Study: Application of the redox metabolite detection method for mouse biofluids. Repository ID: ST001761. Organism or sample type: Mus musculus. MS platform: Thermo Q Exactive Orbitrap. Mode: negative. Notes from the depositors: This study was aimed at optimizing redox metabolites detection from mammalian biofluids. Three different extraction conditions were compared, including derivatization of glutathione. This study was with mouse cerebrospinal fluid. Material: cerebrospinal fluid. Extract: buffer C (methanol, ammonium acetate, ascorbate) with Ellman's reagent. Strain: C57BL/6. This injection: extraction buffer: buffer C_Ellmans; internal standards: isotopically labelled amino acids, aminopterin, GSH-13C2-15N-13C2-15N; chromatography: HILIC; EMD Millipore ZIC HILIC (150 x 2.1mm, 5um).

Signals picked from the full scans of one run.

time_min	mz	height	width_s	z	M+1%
12.00	362.037	3.8e4	3	-	-
12.00	351.058	3.7e4	13	-	-
12.03	197.976	2.4e5	26	-	-
12.03	197.973	1.1e5	24	-	-
12.03	396.971	7.1e4	16	-	-
12.03	122.033	3.2e4	20	-	-
12.07	231.000	5.0e4	15	-	-
12.07	93.019	4.1e4	20	-	-
12.10	135.971	3.8e5	17	-	-
12.10	110.991	2.3e5	31	-	-
12.10	214.985	1.2e5	26	-	-
12.10	418.963	5.9e4	14	-	-
12.10	154.996	5.4e4	17	-	-
12.10	277.959	4.3e4	16	-	-
12.10	156.001	3.3e4	24	-	-
12.14	122.991	4.4e5	17	-	-
12.14	151.994	3.6e5	24	-	-
12.14	155.993	3.4e5	28	-	-
12.14	197.979	3.1e5	20	-	-
12.14	215.978	7.5e4	20	-	-
12.14	108.000	6.8e4	24	-	-
12.14	253.944	6.3e4	22	-	-
12.14	293.937	6.1e4	12	-	-
12.14	168.984	5.1e4	26	-	-
12.18	108.004	4.2e5	26	-	-
12.18	219.969	3.7e5	24	1	8
12.18	259.961	1.8e5	21	1	12
12.18	107.991	1.4e5	26	-	-
12.18	136.994	6.6e4	24	-	-
12.18	98.490	6.3e4	20	-	-
12.18	125.002	5.6e4	17	-	-
12.18	154.004	5.2e4	17	-	-
12.18	365.926	3.8e4	23	-	-
12.18	440.945	3.4e4	11	-	-
12.18	126.020	3.3e4	26	-	-
12.21	198.986	2.7e5	26	-	-
12.21	135.986	8.1e4	22	-	-
12.21	74.991	6.7e4	229	-	-
12.21	198.061	6.5e4	26	-	-
12.21	108.992	5.0e4	24	-	-
12.21	123.994	4.1e4	22	-	-
12.21	235.943	3.6e4	17	-	-
12.21	357.066	3.5e4	6	-	-
12.23	458.903	3.3e5	35	1	17
12.25	124.994	1.0e5	26	-	-
12.25	96.977	8.9e4	7	-	-
12.25	359.909	4.6e4	21	-	-
12.25	198.019	4.2e4	11	-	-
12.25	275.935	3.8e4	13	-	-
12.25	197.967	3.7e4	11	-	-
12.25	109.007	3.4e4	22	-	-
12.27	432.126	3.5e4	11	-	-
12.29	115.076	3.3e5	20	-	-
12.29	325.933	8.3e4	23	-	-
12.29	197.913	4.5e4	26	-	-
12.29	200.994	3.6e4	22	-	-
12.29	461.904	3.6e4	16	-	-
12.32	111.009	3.5e5	114	-	-
12.32	383.986	2.2e5	21	1	14
12.34	257.981	3.2e5	5	1	16
12.34	570.998	1.4e5	4	-	-
12.34	259.984	1.3e5	4	-	-
12.34	426.937	1.2e5	8	1	13
12.34	260.993	9.5e4	7	-	-
12.34	364.991	5.7e4	16	-	-
12.34	351.058	5.5e4	4	-	-
12.34	276.987	5.4e4	4	-	-
12.34	321.985	5.1e4	4	-	-
12.34	362.993	4.0e4	7	-	-
12.34	350.976	3.6e4	4	-	-
12.34	332.063	3.5e4	7	-	-
12.34	241.145	3.4e4	14	-	-
12.34	275.013	3.3e4	4	-	-
12.36	173.009	3.5e5	18	1	7
12.40	298.914	3.6e4	51	-	-
12.40	91.040	3.4e4	103	-	-
12.43	135.971	5.2e5	70	-	-
12.43	115.076	3.1e5	24	-	-
12.43	100.986	2.0e5	209	-	-
12.43	112.988	5.0e4	152	-	-
12.43	227.072	3.7e4	48	-	-
12.47	213.999	3.2e4	26	-	-
12.51	90.971	2.3e5	153	-	-
12.51	116.960	4.5e4	217	-	-
12.51	93.019	3.8e4	18	-	-
12.51	169.087	3.8e4	83	-	-
12.51	145.123	3.4e4	48	-	-
12.54	129.019	4.6e5	13	-	-
12.58	125.024	8.8e4	28	-	-
12.62	320.896	4.1e4	59	-	-
12.65	216.015	4.8e5	24	1	10
12.65	172.025	1.4e5	24	-	-
12.65	116.983	1.3e5	22	-	-
12.65	295.885	5.1e4	12	-	-
12.72	155.071	3.2e4	20	-	-
12.76	279.233	6.2e5	4	-	-
12.76	129.019	3.8e5	22	-	-
12.76	199.008	2.9e5	64	-	-
12.76	229.959	2.1e5	28	-	-
12.76	141.019	3.6e4	28	-	-
12.78	277.996	4.0e4	7	-	-
12.80	135.030	4.4e5	35	-	-
12.80	790.942	4.3e5	11	-	-
12.80	115.004	3.7e5	9	-	-
12.80	426.937	2.4e5	4	1	13
12.80	570.998	2.3e5	3	1	23
12.80	260.993	1.6e5	4	-	-
12.80	138.986	1.3e5	9	-	-
12.80	351.057	1.1e5	3	-	-
12.80	276.987	1.1e5	4	-	-
12.80	792.939	1.1e5	9	-	-
12.80	416.947	1.0e5	4	1	16
12.80	275.013	9.9e4	5	-	-
12.80	362.993	8.3e4	4	-	-
12.80	229.987	8.2e4	3	-	-
12.80	321.985	8.2e4	3	-	-
12.80	110.991	8.2e4	11	-	-
12.80	350.976	7.4e4	4	-	-
12.80	364.991	7.1e4	5	-	-
12.80	332.062	4.8e4	3	-	-
12.80	278.998	4.6e4	4	-	-
12.80	185.969	4.3e4	31	-	-
12.80	593.978	4.2e4	10	-	-
12.80	88.988	4.0e4	18	-	-
12.80	367.052	3.6e4	6	-	-
12.80	365.975	3.4e4	4	-	-
12.80	93.019	3.3e4	15	-	-
12.83	240.871	3.2e4	18	-	-
12.91	347.026	1.3e5	22	1	17
12.91	220.147	3.3e4	11	-	-
12.94	189.004	5.1e5	18	1	8
12.94	122.968	1.3e5	228	-	-
13.02	257.982	5.1e5	4	1	12
13.02	187.966	2.4e5	22	-	-
13.02	259.985	1.6e5	4	-	-
13.02	570.998	1.3e5	3	-	-
13.02	143.976	1.0e5	20	-	-
13.02	260.993	1.0e5	4	-	-
13.02	229.986	6.8e4	6	-	-
13.02	276.987	6.3e4	4	-	-
13.02	321.985	5.0e4	7	-	-
13.02	362.993	4.8e4	4	-	-
13.02	350.976	4.5e4	6	-	-
13.02	275.013	4.4e4	6	-	-
13.02	142.999	3.7e4	53	-	-
13.02	312.172	3.2e4	9	-	-
13.09	220.936	3.3e4	13	-	-
13.11	570.998	7.1e4	7	-	-
13.13	154.947	1.8e5	68	-	-
13.20	129.019	3.7e5	20	-	-
13.20	174.955	4.7e4	91	-	-
13.20	244.906	4.6e4	145	-	-
13.20	200.009	4.5e4	37	-	-
13.22	570.998	1.5e5	4	-	-
13.22	259.984	9.6e4	4	-	-
13.22	426.937	7.7e4	4	-	-
13.22	321.985	3.8e4	7	-	-
13.22	332.063	3.2e4	9	-	-
13.24	76.970	2.0e5	470	-	-
13.27	148.962	3.7e4	77	-	-
13.31	166.054	7.7e4	448	-	-
13.31	187.098	3.6e4	90	-	-
13.31	297.883	3.5e4	4	-	-
13.31	114.020	3.3e4	92	-	-
13.35	276.932	3.3e4	35	-	-
13.36	257.981	6.2e5	8	1	13
13.36	259.984	2.0e5	8	-	-
13.36	260.992	1.8e5	8	1	11
13.36	276.987	8.8e4	8	-	-
13.36	321.985	8.0e4	4	-	-
13.36	350.975	7.2e4	8	-	-
13.38	790.942	3.3e5	7	-	-
13.38	416.947	1.0e5	8	1	17
13.38	254.015	3.7e4	18	-	-
13.40	394.931	4.5e4	9	-	-
13.42	503.981	1.1e5	13	1	22
13.42	159.066	3.1e4	202	-	-
13.44	570.998	2.1e5	3	-	-
13.44	426.937	1.6e5	4	-	-
13.44	364.991	7.1e4	7	-	-
13.44	362.993	4.4e4	4	-	-
13.44	275.013	4.3e4	4	-	-
13.45	96.977	7.1e4	15	-	-
13.49	134.047	4.7e4	121	-	-
13.49	326.188	4.1e4	13	-	-
13.49	182.964	3.5e4	173	-	-
13.49	340.204	3.4e4	4	-	-
13.53	258.921	6.2e4	84	-	-
13.55	416.947	9.5e4	5	-	-
13.56	152.989	2.4e5	9	-	-
13.56	570.999	2.2e5	4	-	-
13.56	260.993	1.9e5	5	-	-
13.56	426.938	1.8e5	4	1	14
13.56	138.986	1.7e5	9	-	-
13.56	276.987	1.1e5	5	-	-
13.56	229.986	1.1e5	4	-	-
13.56	321.985	1.0e5	4	-	-
13.56	177.029	9.6e4	9	-	-
13.56	364.991	8.6e4	4	1	28
13.56	350.976	8.5e4	5	-	-
13.56	110.991	8.3e4	7	-	-
13.56	362.994	6.6e4	4	-	-
13.56	275.013	5.4e4	4	-	-
13.56	332.062	5.0e4	15	-	-
13.56	278.999	5.0e4	6	-	-
13.56	277.995	4.7e4	8	-	-
13.56	303.974	4.0e4	3	-	-
13.56	169.087	3.9e4	9	-	-
13.56	398.957	3.3e4	6	-	-
13.56	367.052	3.2e4	4	-	-
13.67	232.925	9.1e4	76	-	-
13.67	562.972	6.9e4	27	1	27
13.71	194.940	3.5e4	70	-	-
13.77	257.981	4.4e5	4	-	-
13.77	259.984	1.6e5	4	-	-
13.77	426.937	1.1e5	4	-	-
13.77	260.992	1.1e5	6	-	-
13.77	570.998	1.1e5	7	-	-
13.77	364.991	7.0e4	4	-	-
13.77	350.975	4.7e4	6	-	-
13.77	362.993	3.4e4	4	-	-
13.78	96.977	8.4e4	15	-	-
13.78	442.932	6.8e4	23	1	28
13.78	235.121	4.4e4	28	-	-
13.78	142.999	3.2e4	22	-	-
13.82	94.993	1.1e5	99	-	-
13.86	222.915	1.9e5	410	-	-
13.86	180.958	9.6e4	421	-	-
13.86	74.994	6.9e4	398	-	-
13.89	172.958	5.7e5	265	-	-
13.89	154.947	1.9e5	185	-	-
13.89	347.026	8.3e4	18	-	-
13.89	173.958	7.1e4	250	-	-
13.89	154.960	4.2e4	48	-	-
13.97	121.030	2.6e5	9	-	-
14.00	260.993	5.3e5	4	1	12
14.00	115.004	4.7e5	7	-	-
14.00	570.998	4.4e5	3	-	-
14.00	321.985	4.0e5	6	-	-
14.00	229.986	4.0e5	4	-	-
14.00	276.987	3.8e5	4	-	-
14.00	110.991	3.3e5	7	-	-
14.00	350.976	3.0e5	4	-	-
14.00	426.937	2.9e5	4	-	-
14.00	138.020	2.9e5	129	-	-
14.00	277.995	2.5e5	5	-	-
14.00	364.991	2.3e5	4	1	33
14.00	100.986	2.1e5	130	-	-
14.00	416.947	1.9e5	4	1	14
14.00	362.993	1.4e5	5	-	-
14.00	398.957	1.4e5	5	-	-
14.00	145.014	1.3e5	80	-	-
14.00	275.014	1.3e5	4	-	-
14.00	351.058	1.0e5	7	-	-
14.00	278.999	1.0e5	5	-	-
14.00	332.063	7.6e4	4	-	-
14.00	140.966	7.5e4	329	-	-
14.00	123.999	6.6e4	6	-	-
14.00	294.904	6.4e4	10	-	-
14.00	297.153	4.8e4	5	-	-
14.00	166.041	3.8e4	40	-	-
14.00	209.030	3.7e4	52	-	-
14.00	154.981	3.7e4	7	-	-
14.00	319.013	3.6e4	19	-	-
14.00	107.050	3.6e4	255	-	-
14.00	381.982	3.5e4	6	-	-
14.00	343.967	3.4e4	4	-	-
14.00	174.041	3.3e4	12	-	-
14.00	367.052	3.2e4	5	-	-
14.05	220.936	3.6e4	9	-	-
14.08	90.971	2.4e5	161	-	-
14.08	96.977	7.8e4	17	-	-
14.08	93.019	3.3e4	5	-	-
14.10	89.024	3.3e5	30	-	-
14.12	259.984	2.5e5	3	-	-
14.12	260.992	2.0e5	3	-	-
14.12	416.947	1.1e5	3	1	16
14.12	276.987	1.1e5	3	-	-
14.12	229.986	8.3e4	3	-	-
14.12	350.976	8.2e4	3	-	-
14.12	321.985	8.2e4	5	-	-
14.12	277.995	4.2e4	2	-	-
14.13	135.971	5.9e5	108	-	-
14.13	135.030	3.7e5	14	-	-
14.13	351.057	2.6e5	3	-	-
14.13	426.938	2.5e5	3	1	18
14.13	570.998	2.5e5	3	-	-
14.13	152.989	2.4e5	6	-	-
14.13	138.986	1.4e5	5	-	-
14.13	332.063	1.2e5	4	-	-
14.13	364.991	1.2e5	3	1	19
14.13	110.991	8.2e4	6	-	-
14.13	362.994	8.1e4	3	-	-
14.13	198.954	7.2e4	386	-	-
14.13	295.886	6.7e4	3	-	-
14.13	367.052	6.4e4	3	-	-
14.13	275.013	6.1e4	3	-	-
14.13	278.999	5.9e4	4	-	-
14.13	365.975	4.8e4	6	-	-
14.13	123.902	4.6e4	46	-	-
14.13	253.002	4.6e4	5	-	-
14.13	297.883	4.2e4	3	-	-
14.13	381.981	3.8e4	4	-	-
14.13	343.968	3.1e4	3	-	-
14.15	145.098	2.3e5	24	-	-
14.15	153.113	7.4e4	25	-	-
14.15	204.913	7.0e4	387	-	-
14.20	394.938	4.2e4	5	-	-
14.20	332.063	4.1e4	5	-	-
14.23	96.977	7.5e4	12	-	-
14.23	351.057	7.2e4	5	-	-
14.23	93.019	3.4e4	6	-	-
14.25	116.929	3.7e4	39	-	-
14.30	115.076	2.9e5	9	-	-
14.30	351.057	8.5e4	12	-	-
14.30	396.971	6.6e4	11	-	-
14.30	332.063	4.6e4	9	-	-
14.30	194.906	3.1e4	36	-	-
14.33	135.030	3.3e5	9	-	-
14.33	200.174	4.0e4	97	-	-
14.33	254.982	3.5e4	15	-	-
14.35	570.998	1.1e5	6	1	23
14.35	260.992	7.5e4	3	-	-
14.35	321.985	3.2e4	3	-	-
14.35	306.985	5.9e5	4	1	12
14.35	257.981	2.0e5	4	1	17
14.35	426.938	8.3e4	4	-	-
14.35	259.984	7.6e4	4	-	-
14.38	229.977	1.2e5	32	-	-
14.38	215.003	4.7e4	32	-	-
14.38	169.087	4.5e4	32	-	-
14.38	297.883	3.3e4	3	-	-
14.38	239.140	3.3e4	6	-	-
14.43	306.986	6.1e5	3	1	14
14.43	257.982	2.3e5	3	-	-
14.43	237.125	8.5e4	152	-	-
14.43	259.984	8.3e4	3	-	-
14.43	260.993	6.9e4	4	-	-
14.43	275.013	4.0e4	4	-	-
14.48	129.019	2.8e5	14	-	-
14.50	121.030	2.8e5	38	-	-
14.50	111.009	1.9e5	20	1	6
14.50	93.019	3.5e4	8	-	-
14.50	383.966	3.4e4	27	-	-
14.50	134.047	3.3e4	15	-	-
14.56	381.970	3.9e5	24	1	13
14.56	170.010	9.7e4	126	-	-
14.63	115.076	3.1e5	12	-	-
14.63	87.045	1.4e5	411	-	-
14.63	141.092	3.8e4	118	-	-
14.66	128.035	2.3e5	76	-	-
14.66	80.965	1.6e5	173	-	-
14.66	187.098	3.7e4	169	-	-
14.66	454.924	3.4e4	15	-	-
14.68	426.955	5.1e4	21	-	-
14.68	137.024	3.5e4	71	-	-
14.71	213.999	4.8e5	133	-	-
14.71	396.960	3.7e5	9	-	-
14.71	173.104	2.2e5	24	1	7
14.71	257.981	1.5e5	9	-	-
14.71	444.948	7.8e4	26	-	-
14.71	177.029	5.0e4	8	-	-
14.71	307.989	4.8e4	4	-	-
14.71	259.985	4.8e4	5	-	-
14.71	245.954	4.6e4	17	-	-
14.71	332.063	4.0e4	3	-	-
14.71	138.986	3.3e4	23	-	-
14.73	96.977	7.3e4	11	-	-
14.73	75.009	6.0e4	152	-	-
14.73	131.083	4.3e4	24	-	-
14.73	113.061	3.3e4	238	-	-
14.73	103.040	3.2e4	109	-	-
14.76	183.113	2.0e5	23	-	-
14.76	432.942	7.4e4	17	-	-
14.76	379.992	5.1e4	21	-	-
14.76	195.086	4.6e4	23	-	-
14.76	205.095	4.3e4	18	-	-
14.78	167.976	4.5e4	21	-	-
14.81	115.076	3.2e5	15	-	-
14.81	138.094	3.3e4	20	-	-
14.83	378.988	3.2e5	20	-	-
14.83	96.977	6.7e4	8	-	-
14.83	102.056	3.5e4	27	-	-
14.83	169.087	3.1e4	11	-	-
14.86	134.047	3.7e4	35	-	-
14.88	178.096	3.3e4	104	-	-
14.93	129.019	2.9e5	33	-	-
14.93	389.977	4.0e4	15	-	-
14.96	257.981	1.4e5	5	1	20
14.96	426.938	7.7e4	6	-	-
14.96	397.964	7.2e4	5	-	-
14.96	396.971	6.9e4	6	-	-
14.96	307.989	4.7e4	6	-	-
14.96	394.939	3.1e4	5	-	-
15.03	162.960	1.3e5	220	-	-
15.03	389.476	1.2e5	23	-	-
15.03	779.962	8.7e4	26	-	-
15.03	256.891	3.5e4	11	-	-
15.03	91.040	3.2e4	66	-	-
15.08	220.147	3.5e4	5	-	-
